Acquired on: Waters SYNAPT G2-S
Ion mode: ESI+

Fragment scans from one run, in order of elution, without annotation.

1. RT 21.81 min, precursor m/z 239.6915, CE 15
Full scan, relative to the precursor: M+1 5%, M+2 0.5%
strong (>30%): 112.078 149.071 236.100 151.088 122.064 120.082 113.081 136.079 137.072 177.083 205.188 134.094 90.062 157.064 211.142
medium (5-30%): 160.116 181.103 238.155 231.155 107.076 98.959 108.082 122.098 175.087 98.962 165.063 209.127 94.029

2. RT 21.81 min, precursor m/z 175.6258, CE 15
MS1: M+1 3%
strong (>30%): 82.065 103.024 123.064

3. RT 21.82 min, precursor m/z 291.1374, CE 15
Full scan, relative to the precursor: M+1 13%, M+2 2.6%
strong (>30%): 125.109 263.142
medium (5-30%): 138.091 125.101 139.101 236.237 130.065 204.175 147.007 187.037 126.110 112.077 105.071 133.089 126.093 216.061 179.097 238.211 275.219 214.054 126.115 171.111 276.231 189.055 151.089 253.963

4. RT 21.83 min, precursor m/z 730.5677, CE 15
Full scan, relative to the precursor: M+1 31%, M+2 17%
strong (>30%): 730.565 236.747
medium (5-30%): 598.243 164.012 461.292 495.553 348.120 90.062 133.087 716.941 687.447 279.203 199.971 174.989 240.753 333.976 334.716 389.420 459.143 635.593 657.816 414.898 57.971 329.192 459.829 537.836 299.170 700.545

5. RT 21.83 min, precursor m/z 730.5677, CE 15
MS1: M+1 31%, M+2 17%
strong (>30%): 730.567 177.115 349.793 615.452 634.952 189.019 328.736 287.258 588.375
medium (5-30%): 409.006 554.114 352.052 589.231 192.122 341.363 696.297 133.086 379.752 500.712 536.339 513.548 172.197 516.942 710.210 293.901 108.991 173.118 541.438

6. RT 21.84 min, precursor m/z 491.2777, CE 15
strong (>30%): 432.205 491.276
medium (5-30%): 294.169 433.209 145.103 293.001 266.170 276.161 434.212 414.190 228.159 267.003 107.085 163.112 433.194 252.185 163.063 444.242 219.100 251.245 171.111 153.120 173.098 276.091 434.368 204.104 458.274 477.481

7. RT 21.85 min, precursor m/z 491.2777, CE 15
strong (>30%): 432.205 491.281 433.209
medium (5-30%): 294.169 191.106 250.965 125.109 387.201 153.115 163.116 266.174 223.063 190.123 107.084 388.178 305.164 434.201 181.143 386.203 140.034 341.021
weak (<5%): 191.115 313.185 192.981 219.104 225.847 165.130 248.166

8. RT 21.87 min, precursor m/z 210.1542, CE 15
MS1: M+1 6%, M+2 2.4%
strong (>30%): 167.903 189.782 95.914 117.072 186.091 67.015 74.919 111.038 119.145 134.905 204.041 94.036 144.109 121.102 66.054 153.004 88.004 172.221 65.043 166.981 175.921 104.141
medium (5-30%): 142.879 195.799 207.071

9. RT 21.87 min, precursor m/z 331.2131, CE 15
strong (>30%): 165.120 164.017 272.139 269.339 171.113 264.263 292.681 122.105 203.122 133.100 302.836 175.125 304.302 125.107 146.096 249.060
medium (5-30%): 190.125 196.138 264.174 298.812 230.199 293.189 293.294 183.115 208.131 303.686 180.134 194.081

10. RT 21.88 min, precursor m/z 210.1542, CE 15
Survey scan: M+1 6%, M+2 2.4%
strong (>30%): 138.884 191.127
medium (5-30%): 188.105 116.052 182.958 77.039 105.071

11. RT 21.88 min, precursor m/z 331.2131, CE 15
strong (>30%): 276.229 274.179 125.106 252.121 142.081 150.092 175.111 264.228 109.032 312.176 233.169 204.178 178.083 269.269 126.088 271.097 280.709 320.189 206.099 313.170
medium (5-30%): 246.159 257.145 284.165 211.148 310.165 171.118 207.102 157.068

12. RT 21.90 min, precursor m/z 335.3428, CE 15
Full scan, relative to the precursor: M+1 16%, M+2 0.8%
strong (>30%): 335.340
medium (5-30%): 276.238 122.060 308.709 144.090 261.162 153.103 278.246 236.163 231.110 248.830 205.133 220.132 256.168 285.741 331.886 153.998 249.126 317.298 118.095 156.003 214.272 226.145 182.037 292.218
weak (<5%): 223.059 297.923 296.956

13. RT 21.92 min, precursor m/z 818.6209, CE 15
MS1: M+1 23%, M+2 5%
strong (>30%): 588.084 644.914 99.063 651.212 595.939 239.890 409.082 752.549 818.623 699.516 601.849 627.037 804.480 681.377 524.295 713.834 480.352 422.156 736.088 606.183 727.430 336.209 340.047 664.412 356.704 397.038 587.485 714.857

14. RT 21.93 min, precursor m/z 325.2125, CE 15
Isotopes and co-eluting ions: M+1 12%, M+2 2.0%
strong (>30%): 266.142 266.134 268.264 149.099 267.143 101.042
medium (5-30%): 226.125 192.103 77.041 97.102 125.096 182.117 221.136 244.173 168.092 139.075 229.128 250.968 283.208 267.148 251.128 153.090 196.071 208.133 86.108 269.271 278.854 285.220

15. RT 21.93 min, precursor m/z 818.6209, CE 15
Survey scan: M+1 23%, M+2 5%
strong (>30%): 818.628 594.169 604.575 678.325
medium (5-30%): 308.186 629.487 413.782 722.289 175.092 287.264 326.967 518.751 580.264 513.168 538.334 405.325 181.041 664.276 319.353 779.556 694.582 803.559 514.438 729.383 177.113 327.252 753.396 762.476

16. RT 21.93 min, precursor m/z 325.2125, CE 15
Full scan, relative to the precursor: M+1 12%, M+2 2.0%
strong (>30%): 266.140 268.265
medium (5-30%): 325.215 112.078 149.100 222.938 249.160 310.310 157.072 241.153 186.221 269.264 267.018 124.078 103.021 133.099 77.039 267.137 236.727 145.088 131.016 192.003 144.081 275.181 294.694 238.142 178.121
weak (<5%): 258.211

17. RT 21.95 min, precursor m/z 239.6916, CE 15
strong (>30%): 131.931 210.155 127.065 151.088 81.049 130.147 81.071 117.067 112.076
medium (5-30%): 83.000 234.127 237.120 110.063 88.094 145.099 197.995 137.074 137.069 143.117 96.969 222.858 165.838 163.113 148.077 214.762 55.942 108.081 234.118

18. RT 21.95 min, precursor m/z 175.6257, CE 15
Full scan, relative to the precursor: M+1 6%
strong (>30%): 157.049 137.049 152.129 96.080 113.142 86.894 149.060 88.078 91.054 106.077 117.052
medium (5-30%): 95.943

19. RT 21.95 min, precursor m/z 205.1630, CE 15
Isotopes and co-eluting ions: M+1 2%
strong (>30%): 146.087 164.071 181.119 136.041 141.079 146.155 178.086 123.081 100.076 161.080 178.124 136.075 180.100 115.125 205.160 144.120
medium (5-30%): 133.064 65.016 100.115 120.882 126.090 143.123 179.092 121.066 179.097 91.055 128.064 137.041

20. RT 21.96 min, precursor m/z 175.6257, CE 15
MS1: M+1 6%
strong (>30%): 65.895 119.999
medium (5-30%): 143.114 152.069

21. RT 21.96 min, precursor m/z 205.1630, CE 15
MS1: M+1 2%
strong (>30%): 143.118 132.075 167.096 133.101 106.028
medium (5-30%): 178.060 150.092 192.140 178.124 121.064 165.077 133.066 79.056 124.040 164.073 180.105 164.104 126.086 109.064 123.073 189.060 166.086 93.069 96.135 179.088 170.129 179.049 190.041

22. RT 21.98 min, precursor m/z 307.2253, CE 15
strong (>30%): 133.101 80.983 303.171 276.798 280.171 153.117 249.159 278.242 300.013 249.720 278.190 198.132 228.159 232.262 239.176 275.807 139.007 51.013 302.182 218.125 249.146 107.079 167.093 202.961 251.184 164.034 194.136 248.147

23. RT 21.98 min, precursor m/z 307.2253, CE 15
strong (>30%): 252.953 134.993 97.890 112.076 180.102 247.143 249.147 277.179 131.070 261.161 164.058 249.160 278.188 198.130 261.240 278.142 139.121 217.106 268.296 134.097 221.134 251.131 92.988 172.072 231.150 279.173 110.060 264.193

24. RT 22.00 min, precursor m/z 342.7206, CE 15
strong (>30%): 333.365 70.056 325.993 147.051 189.157 128.909 314.189 193.133 277.718 207.206
medium (5-30%): 187.125 92.062 219.104 232.033 289.187 266.110 175.903 144.083 238.178 57.058 270.824 125.106 201.123 111.091 247.148 264.041 342.720 64.963

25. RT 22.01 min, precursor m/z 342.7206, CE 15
strong (>30%): 288.229 313.676 313.181 96.015 255.228 282.282 314.680 173.022 235.240 316.716 277.949 283.267 215.150 232.112 249.158 103.021 159.049 315.711 245.898 326.178 244.133 315.189 313.684
medium (5-30%): 188.141 275.244 306.862 153.003 244.115

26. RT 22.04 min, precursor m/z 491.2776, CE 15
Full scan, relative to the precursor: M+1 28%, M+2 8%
strong (>30%): 432.203 491.280 433.209
medium (5-30%): 191.109 414.191 294.169 163.112 431.185 386.200 135.117 312.177 168.106 171.892 171.112 276.158 453.301 192.113 266.995 125.107
weak (<5%): 267.178 237.114 414.177 276.164 412.058 266.177

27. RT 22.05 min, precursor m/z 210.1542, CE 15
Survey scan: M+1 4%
strong (>30%): 196.157 159.956 144.123 196.093

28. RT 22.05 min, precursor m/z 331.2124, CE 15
strong (>30%): 240.266 125.107 220.159 206.095 207.104 324.178 149.102 148.052 276.231 301.694 138.055 242.110 185.071 301.677 122.104 136.075 178.080 243.110 175.109 212.070 260.239 98.085 171.113
medium (5-30%): 153.113 288.161 279.173 289.185 139.125

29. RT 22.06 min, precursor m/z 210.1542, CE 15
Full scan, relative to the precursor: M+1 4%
strong (>30%): 103.057 168.101 189.113 146.103 94.029 193.016 194.021 196.929 210.157

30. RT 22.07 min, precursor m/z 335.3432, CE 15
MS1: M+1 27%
strong (>30%): 335.343
medium (5-30%): 96.907 330.145 98.085
weak (<5%): 154.831 278.143 52.081 154.121 293.164 276.229 183.837 88.965 234.114 287.227 161.182 253.161 178.799 281.300 316.730 168.104 95.870 250.159 277.264 110.889 279.744 132.004 292.235 302.676
